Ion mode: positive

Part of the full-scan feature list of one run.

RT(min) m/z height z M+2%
4.18 657.735 3.3e4 - -
4.18 571.933 3.3e4 - -
4.18 660.909 3.1e4 3 -
4.18 789.281 3.1e4 - -
4.18 980.602 3.0e4 1 -
4.18 576.483 3.0e4 - -
4.18 664.246 2.9e4 - -
4.18 788.289 2.9e4 - -
4.18 779.486 2.8e4 - -
4.18 665.074 2.5e4 - -
4.18 788.684 2.4e4 - -
4.18 981.844 2.4e4 - -
4.18 662.067 2.4e4 - -
4.18 560.773 2.3e4 - -
4.18 555.777 2.3e4 - -
4.18 578.483 2.2e4 - -
4.18 563.489 2.2e4 - -
4.18 565.930 2.1e4 - -
4.18 789.484 2.1e4 - -
4.18 658.378 2.1e4 - -
4.18 560.921 2.0e4 - -
4.18 663.236 1.9e4 - -
4.19 667.091 5.5e4 2 -
4.19 569.351 5.4e4 - -
4.19 666.923 5.4e4 3 -
4.19 668.089 5.0e4 - -
4.19 788.884 4.2e4 - -
4.19 789.081 4.2e4 - -
4.19 578.935 4.1e4 - -
4.19 569.636 4.1e4 - -
4.19 652.737 4.0e4 - -
4.19 797.684 3.8e4 1 -
4.19 578.784 3.8e4 - -
4.19 581.085 3.7e4 - -
4.19 569.782 3.6e4 - -
4.19 568.494 3.6e4 - -
4.19 659.912 3.5e4 3 -
4.19 796.699 3.4e4 - -
4.19 574.235 3.4e4 - -
4.19 578.086 3.3e4 - -
4.19 797.888 3.2e4 1 -
4.19 668.242 3.0e4 3 -
4.19 572.500 3.0e4 - -
4.19 796.895 3.0e4 - -
4.19 576.353 2.9e4 - -
4.19 991.615 2.9e4 - -
4.19 566.347 2.8e4 - -
4.19 674.096 2.8e4 3 -
4.19 980.356 2.6e4 - -
4.19 798.090 2.4e4 - -
4.19 579.484 2.4e4 - -
4.19 657.225 2.4e4 3 -
4.19 574.084 2.4e4 - -
4.19 797.099 2.3e4 - -
4.19 578.633 2.3e4 - -
4.19 585.334 2.2e4 - -
4.19 564.623 2.2e4 - -
4.19 577.938 2.2e4 - -
4.19 664.904 2.1e4 - -
4.19 581.367 5.1e4 - -
4.19 674.254 4.9e4 3 -
4.19 682.420 4.6e4 - -
4.19 581.786 4.3e4 - -
4.19 581.506 4.2e4 - -
4.19 582.214 4.1e4 - -
4.19 675.914 4.0e4 3 -
4.19 806.695 3.4e4 - -
4.19 586.798 3.4e4 - -
4.19 675.416 3.3e4 3 -
4.19 806.498 3.2e4 - -
4.19 674.915 3.2e4 3 -
4.19 576.630 3.2e4 - -
4.19 668.411 3.2e4 3 -
4.19 579.631 3.1e4 - -
4.19 585.074 3.1e4 - -
4.19 576.208 3.0e4 - -
4.19 805.499 3.0e4 - -
4.19 681.928 2.9e4 3 -
4.19 805.701 2.9e4 - -
4.19 580.800 2.9e4 - -
4.19 675.596 2.7e4 - -
4.19 992.597 2.6e4 - -
4.19 585.636 2.5e4 - -
4.19 585.483 2.4e4 - -
4.19 580.942 2.4e4 - -
4.19 572.353 2.3e4 - -
4.19 676.739 2.2e4 - -
4.19 992.849 2.2e4 - -
4.19 679.748 2.0e4 - -
4.19 814.505 2.0e4 - -
4.19 591.640 2.0e4 - -
4.19 587.244 2.0e4 - -
4.19 806.891 1.9e4 - -
4.19 583.485 1.6e4 - -
4.19 681.447 1.5e4 - -
4.20 594.654 4.9e4 - -
4.20 581.219 4.8e4 - -
4.20 689.925 4.7e4 1 -
4.20 587.798 4.7e4 - -
4.20 588.362 4.7e4 - -
